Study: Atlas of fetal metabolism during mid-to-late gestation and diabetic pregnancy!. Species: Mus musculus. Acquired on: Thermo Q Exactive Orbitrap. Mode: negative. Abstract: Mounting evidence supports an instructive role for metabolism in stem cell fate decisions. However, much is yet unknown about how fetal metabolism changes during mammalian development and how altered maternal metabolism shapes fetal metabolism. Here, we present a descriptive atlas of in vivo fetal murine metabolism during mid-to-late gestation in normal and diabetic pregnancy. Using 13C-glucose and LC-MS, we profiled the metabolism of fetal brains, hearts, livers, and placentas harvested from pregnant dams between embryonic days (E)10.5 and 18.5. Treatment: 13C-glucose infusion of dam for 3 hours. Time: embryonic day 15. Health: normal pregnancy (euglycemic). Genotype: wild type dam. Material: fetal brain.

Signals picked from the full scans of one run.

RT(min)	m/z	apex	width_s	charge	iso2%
6.43	127.0133	1.3e4	90	-	-
6.48	80.9152	1.7e5	28	-	-
6.48	78.9173	1.5e5	28	-	-
6.48	307.0658	1.5e5	31	1	-
6.48	205.0363	1.3e5	22	-	-
6.48	258.9812	1.1e5	19	-	-
6.48	260.9791	1.1e5	22	-	-
6.48	146.0806	8.8e4	25	-	-
6.48	198.0701	8.3e4	16	-	-
6.48	359.0466	7.9e4	25	-	-
6.48	271.9587	6.5e4	25	-	-
6.48	272.0533	5.8e4	22	-	-
6.48	192.9868	4.4e4	16	-	-
6.48	224.0113	3.7e4	19	-	-
6.48	298.0223	3.1e4	25	-	-
6.48	211.0821	3.1e4	25	-	-
6.48	353.0883	2.6e4	16	-	-
6.48	283.0286	2.5e4	22	-	-
6.48	257.0761	1.7e4	25	-	-
6.53	164.8345	1.3e5	16	-	-
6.53	221.0514	1.3e5	40	-	-
6.53	411.0806	9.3e4	19	-	-
6.53	218.0417	8.8e4	28	-	-
6.53	269.9608	6.8e4	25	-	-
6.53	132.8662	6.1e4	34	-	-
6.53	282.1182	5.1e4	31	-	-
6.53	96.9574	5.1e4	25	-	-
6.53	223.0488	4.2e4	34	-	-
6.53	134.8634	3.9e4	34	-	-
6.53	303.0006	3.9e4	16	-	-
6.53	159.5408	3.4e4	16	-	-
6.53	220.0385	3.3e4	22	-	-
6.53	219.0355	3.2e4	16	-	-
6.53	268.9292	3.0e4	13	-	-
6.53	74.9603	2.8e4	16	-	-
6.53	252.0534	2.4e4	16	-	-
6.53	265.0012	1.8e4	13	-	-
6.59	92.9264	1.4e5	22	-	-
6.59	94.9235	9.4e4	22	-	-
6.59	252.8829	8.8e4	28	-	-
6.59	134.8930	8.4e4	16	-	-
6.59	239.1137	7.4e4	19	-	-
6.59	312.9069	6.9e4	16	-	-
6.59	330.9175	6.1e4	12	-	-
6.59	257.8179	6.0e4	16	-	-
6.59	357.0660	5.9e4	46	-	-
6.59	255.8212	5.3e4	16	-	-
6.59	304.0145	5.1e4	19	-	-
6.59	218.9396	3.5e4	16	-	-
6.59	327.0853	3.3e4	28	-	-
6.59	170.8318	3.2e4	16	-	-
6.59	182.9294	3.1e4	31	-	-
6.59	188.0662	3.1e4	19	-	-
6.59	293.0536	2.4e4	12	-	-
6.59	211.9847	2.2e4	19	-	-
6.59	342.0727	2.2e4	12	-	-
6.59	220.9362	2.0e4	16	-	-
6.64	227.0340	9.6e4	28	-	-
6.64	254.8809	9.3e4	28	-	-
6.64	227.0871	5.9e4	25	-	-
6.64	96.9788	5.4e4	22	-	-
6.64	165.0325	5.3e4	25	-	-
6.64	196.0635	5.1e4	25	-	-
6.64	306.0116	4.1e4	19	-	-
6.64	180.9896	2.9e4	12	-	-
6.64	358.1241	2.7e4	25	-	-
6.69	348.0856	1.7e5	22	-	-
6.69	250.0920	1.3e5	19	-	-
6.69	201.8005	1.3e5	12	-	-
6.69	305.0436	1.2e5	46	-	-
6.69	262.9948	1.1e5	19	-	-
6.69	260.9969	1.1e5	19	-	-
6.69	325.0932	9.3e4	19	-	-
6.69	364.9833	6.1e4	25	-	-
6.69	299.9913	6.1e4	12	-	-
6.69	251.0953	4.1e4	16	-	-
6.69	269.0139	4.0e4	15	-	-
6.69	253.1021	4.0e4	15	-	-
6.69	139.9828	2.9e4	19	-	-
6.69	378.0957	2.6e4	22	-	-
6.69	572.0772	2.4e4	12	-	-
6.69	332.0738	2.2e4	12	-	-
6.74	248.0527	2.1e5	28	1	16
6.74	187.0903	1.8e5	22	-	-
6.74	294.9921	1.8e5	34	-	-
6.74	286.9108	1.8e5	22	-	-
6.74	185.0109	1.7e5	19	-	-
6.74	225.0641	1.6e5	19	-	-
6.74	326.0632	1.5e5	16	-	-
6.74	286.1228	1.2e5	22	-	-
6.74	220.0570	1.2e5	19	-	-
6.74	131.0446	1.1e5	19	-	-
6.74	209.9327	1.0e5	19	-	-
6.74	344.0736	1.0e5	15	-	-
6.74	372.9690	9.0e4	28	-	-
6.74	288.9078	7.4e4	22	-	-
6.74	418.1103	7.2e4	16	-	-
6.74	132.0649	7.2e4	22	-	-
6.74	285.0444	7.2e4	19	-	-
6.74	227.0069	7.1e4	28	-	-
